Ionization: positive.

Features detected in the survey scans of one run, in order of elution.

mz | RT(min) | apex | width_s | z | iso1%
495.443 | 16.51 | 1.4e2 | 3 | - | -
685.538 | 16.51 | 1.4e2 | 6 | - | -
560.489 | 16.51 | 1.4e2 | 4 | - | -
459.349 | 16.51 | 1.3e2 | 6 | - | -
367.299 | 16.51 | 1.3e2 | 40 | - | -
575.427 | 16.51 | 1.1e2 | 2 | - | -
425.371 | 16.51 | 1.1e2 | 13 | - | -
408.348 | 16.51 | 6.7e1 | 4 | - | -
802.608 | 16.51 | 6.6e1 | 7 | - | -
676.650 | 16.51 | 6.4e1 | 3 | - | -
759.601 | 16.51 | 5.9e1 | 7 | - | -
352.298 | 16.51 | 5.1e1 | 10 | - | -
527.531 | 16.51 | 3.7e1 | 8 | - | -
749.541 | 16.51 | 1.3e2 | 4 | 1 | 55
793.558 | 16.51 | 1.3e2 | 7 | 1 | 42
681.574 | 16.51 | 9.4e1 | 3 | - | -
380.315 | 16.51 | 9.2e1 | 7 | - | -
683.546 | 16.51 | 9.1e1 | 9 | - | -
551.431 | 16.51 | 8.1e1 | 4 | - | -
375.266 | 16.51 | 5.2e1 | 4 | - | -
606.572 | 16.52 | 1.5e2 | 8 | - | -
489.400 | 16.52 | 1.5e2 | 7 | - | -
499.391 | 16.52 | 1.3e2 | 26 | - | -
525.497 | 16.52 | 1.2e2 | 9 | - | -
443.328 | 16.52 | 1.0e2 | 7 | - | -
457.343 | 16.52 | 8.8e1 | 17 | - | -
702.541 | 16.53 | 1.5e2 | 12 | - | -
512.405 | 16.53 | 1.3e2 | 14 | - | -
726.599 | 16.53 | 8.1e1 | 11 | - | -
758.595 | 16.53 | 8.0e1 | 8 | - | -
354.284 | 16.53 | 7.4e1 | 11 | - | -
743.618 | 16.53 | 5.7e1 | 5 | - | -
385.284 | 16.53 | 4.8e1 | 14 | - | -
768.653 | 16.53 | 4.7e1 | 5 | - | -
569.467 | 16.54 | 1.3e2 | 8 | - | -
422.354 | 16.54 | 7.8e1 | 7 | - | -
284.288 | 16.54 | 5.9e1 | 9 | - | -
772.609 | 16.54 | 3.9e1 | 3 | - | -
705.513 | 16.55 | 1.5e2 | 9 | 1 | 47
628.530 | 16.55 | 1.5e2 | 4 | - | -
632.585 | 16.55 | 1.4e2 | 3 | - | -
749.533 | 16.55 | 1.4e2 | 13 | - | -
672.556 | 16.55 | 1.3e2 | 3 | - | -
466.403 | 16.55 | 1.3e2 | 12 | - | -
629.522 | 16.55 | 1.2e2 | 9 | - | -
567.450 | 16.55 | 9.1e1 | 4 | - | -
471.350 | 16.55 | 8.8e1 | 17 | - | -
397.332 | 16.55 | 7.7e1 | 19 | - | -
711.584 | 16.55 | 7.3e1 | 10 | - | -
721.489 | 16.55 | 6.4e1 | 5 | - | -
484.475 | 16.55 | 6.1e1 | 11 | - | -
791.602 | 16.55 | 5.2e1 | 6 | - | -
690.677 | 16.55 | 4.9e1 | 5 | - | -
714.577 | 16.56 | 1.2e2 | 5 | - | -
504.427 | 16.56 | 1.2e2 | 13 | - | -
616.565 | 16.56 | 9.3e1 | 8 | - | -
355.292 | 16.56 | 8.4e1 | 22 | - | -
663.458 | 16.56 | 5.8e1 | 6 | - | -
470.458 | 16.56 | 5.5e1 | 5 | - | -
444.346 | 16.56 | 5.4e1 | 6 | - | -
448.318 | 16.57 | 1.6e2 | 3 | - | -
410.346 | 16.57 | 1.5e2 | 22 | - | -
501.400 | 16.57 | 1.4e2 | 33 | - | -
611.508 | 16.57 | 1.1e2 | 8 | - | -
685.552 | 16.57 | 1.1e2 | 3 | - | -
380.312 | 16.57 | 9.6e1 | 6 | - | -
542.426 | 16.57 | 1.6e2 | 9 | - | -
481.431 | 16.57 | 1.4e2 | 7 | - | -
513.409 | 16.57 | 1.4e2 | 13 | - | -
637.562 | 16.57 | 1.2e2 | 9 | - | -
684.570 | 16.57 | 1.1e2 | 32 | - | -
655.538 | 16.57 | 1.0e2 | 12 | - | -
395.330 | 16.57 | 5.1e1 | 26 | - | -
603.514 | 16.58 | 1.5e2 | 12 | - | -
475.388 | 16.58 | 1.4e2 | 7 | - | -
469.295 | 16.58 | 1.1e2 | 6 | - | -
443.331 | 16.58 | 1.0e2 | 21 | - | -
640.544 | 16.58 | 1.0e2 | 4 | - | -
516.422 | 16.58 | 9.7e1 | 16 | - | -
422.361 | 16.58 | 8.2e1 | 8 | - | -
539.424 | 16.58 | 8.1e1 | 6 | - | -
429.308 | 16.58 | 7.8e1 | 14 | - | -
434.354 | 16.58 | 5.7e1 | 7 | - | -
661.496 | 16.59 | 1.4e2 | 3 | - | -
627.511 | 16.59 | 1.3e2 | 16 | - | -
515.412 | 16.59 | 1.3e2 | 6 | - | -
501.391 | 16.59 | 1.2e2 | 5 | - | -
464.399 | 16.59 | 1.1e2 | 6 | - | -
630.577 | 16.59 | 8.0e1 | 4 | - | -
709.569 | 16.59 | 5.8e1 | 3 | - | -
834.621 | 16.59 | 4.5e1 | 5 | - | -
735.454 | 16.60 | 1.0e2 | 4 | - | -
403.292 | 16.60 | 8.3e1 | 6 | - | -
712.609 | 16.60 | 8.1e1 | 4 | - | -
659.534 | 16.61 | 1.4e2 | 9 | - | -
588.531 | 16.61 | 1.4e2 | 8 | - | -
583.489 | 16.61 | 1.3e2 | 6 | - | -
602.543 | 16.61 | 1.3e2 | 6 | - | -
674.609 | 16.61 | 9.1e1 | 5 | - | -
392.296 | 16.61 | 7.1e1 | 6 | - | -
412.377 | 16.61 | 5.2e1 | 7 | - | -
413.367 | 16.61 | 5.0e1 | 4 | - | -
601.492 | 16.62 | 1.6e2 | 5 | - | -
547.476 | 16.62 | 1.6e2 | 18 | - | -
489.402 | 16.62 | 1.5e2 | 3 | - | -
498.396 | 16.62 | 1.4e2 | 12 | - | -
626.526 | 16.62 | 1.4e2 | 7 | - | -
530.430 | 16.62 | 1.2e2 | 3 | - | -
668.567 | 16.62 | 9.0e1 | 7 | - | -
707.518 | 16.62 | 8.5e1 | 5 | - | -
697.578 | 16.62 | 7.8e1 | 12 | - | -
417.310 | 16.62 | 6.5e1 | 10 | - | -
368.302 | 16.62 | 6.0e1 | 11 | - | -
313.229 | 16.62 | 5.2e1 | 11 | - | -
345.234 | 16.62 | 5.0e1 | 9 | - | -
635.415 | 16.62 | 4.3e1 | 4 | - | -
541.440 | 16.62 | 1.4e2 | 9 | - | -
628.525 | 16.62 | 1.4e2 | 11 | - | -
492.419 | 16.62 | 1.2e2 | 5 | - | -
643.536 | 16.62 | 1.1e2 | 7 | - | -
728.592 | 16.62 | 8.4e1 | 6 | - | -
683.568 | 16.62 | 7.0e1 | 4 | - | -
349.281 | 16.62 | 5.9e1 | 7 | - | -
741.612 | 16.62 | 5.5e1 | 5 | - | -
146.982 | 16.62 | 5.3e1 | 5 | - | -
472.371 | 16.62 | 4.5e1 | 4 | - | -
513.508 | 16.62 | 4.5e1 | 8 | - | -
467.414 | 16.63 | 1.4e2 | 9 | - | -
423.348 | 16.63 | 1.4e2 | 34 | - | -
662.622 | 16.63 | 1.1e2 | 9 | - | -
698.587 | 16.63 | 1.1e2 | 14 | - | -
558.461 | 16.63 | 1.1e2 | 4 | - | -
671.548 | 16.63 | 1.0e2 | 3 | - | -
497.470 | 16.63 | 1.0e2 | 10 | - | -
553.434 | 16.63 | 1.0e2 | 5 | - | -
714.570 | 16.63 | 8.5e1 | 7 | - | -
704.528 | 16.63 | 6.4e1 | 4 | - | -
739.604 | 16.63 | 5.7e1 | 6 | - | -
406.332 | 16.63 | 3.9e1 | 3 | - | -
103.954 | 16.63 | 3.8e1 | 9 | - | -
701.567 | 16.64 | 1.3e2 | 6 | - | -
629.514 | 16.64 | 1.2e2 | 6 | - | -
673.549 | 16.64 | 1.1e2 | 5 | - | -
711.593 | 16.64 | 6.0e1 | 3 | - | -
533.364 | 16.64 | 5.3e1 | 4 | - | -
582.490 | 16.65 | 1.3e2 | 5 | - | -
633.550 | 16.65 | 1.3e2 | 6 | - | -
685.562 | 16.65 | 1.2e2 | 10 | - | -
544.458 | 16.65 | 1.1e2 | 11 | - | -
703.555 | 16.65 | 1.1e2 | 14 | - | -
587.482 | 16.66 | 1.6e2 | 2 | - | -
581.571 | 16.66 | 7.8e1 | 4 | - | -
382.326 | 16.66 | 4.3e1 | 4 | - | -
343.296 | 16.66 | 3.4e1 | 8 | - | -
586.479 | 16.67 | 1.6e2 | 7 | - | -
597.498 | 16.67 | 1.4e2 | 14 | - | -
501.398 | 16.67 | 1.3e2 | 11 | - | -
689.570 | 16.67 | 1.0e2 | 5 | - | -
558.473 | 16.67 | 9.6e1 | 6 | - | -
648.625 | 16.67 | 8.9e1 | 9 | - | -
426.390 | 16.67 | 6.3e1 | 11 | - | -
444.335 | 16.67 | 5.0e1 | 10 | - | -
322.291 | 16.67 | 3.7e1 | 5 | - | -
555.450 | 16.68 | 1.3e2 | 4 | - | -
382.318 | 16.68 | 4.4e1 | 6 | - | -
636.603 | 16.68 | 1.2e2 | 5 | - | -
581.483 | 16.68 | 1.1e2 | 5 | - | -
417.304 | 16.68 | 6.8e1 | 3 | - | -
431.331 | 16.68 | 4.4e1 | 5 | - | -
436.375 | 16.69 | 1.4e2 | 37 | - | -
451.388 | 16.69 | 1.3e2 | 7 | - | -
601.504 | 16.69 | 1.3e2 | 4 | - | -
627.521 | 16.69 | 1.0e2 | 5 | - | -
102.087 | 16.69 | 7.9e1 | 13 | - | -
596.606 | 16.69 | 7.8e1 | 4 | - | -
409.347 | 16.69 | 6.1e1 | 5 | - | -
313.231 | 16.69 | 5.9e1 | 5 | - | -
757.600 | 16.69 | 5.3e1 | 8 | - | -
620.585 | 16.70 | 1.5e2 | 9 | - | -
475.378 | 16.70 | 1.4e2 | 3 | - | -
532.453 | 16.70 | 1.4e2 | 12 | - | -
424.360 | 16.70 | 1.3e2 | 14 | - | -
506.439 | 16.70 | 1.3e2 | 6 | - | -
429.234 | 16.70 | 9.4e1 | 4 | - | -
355.289 | 16.70 | 7.8e1 | 5 | - | -
471.360 | 16.70 | 7.6e1 | 6 | - | -
696.584 | 16.70 | 7.5e1 | 9 | - | -
740.629 | 16.70 | 7.1e1 | 21 | - | -
793.567 | 16.70 | 6.2e1 | 2 | - | -
743.593 | 16.70 | 5.9e1 | 6 | - | -
789.596 | 16.70 | 5.3e1 | 5 | - | -
556.562 | 16.70 | 5.2e1 | 5 | - | -
359.229 | 16.70 | 4.5e1 | 4 | - | -
416.301 | 16.70 | 4.0e1 | 7 | - | -
383.316 | 16.70 | 3.5e1 | 5 | - | -
503.414 | 16.71 | 1.6e2 | 6 | - | -
167.031 | 16.71 | 1.5e2 | 4 | - | -
577.508 | 16.71 | 1.4e2 | 3 | - | -
585.488 | 16.71 | 1.2e2 | 10 | - | -
540.431 | 16.71 | 1.0e2 | 23 | - | -
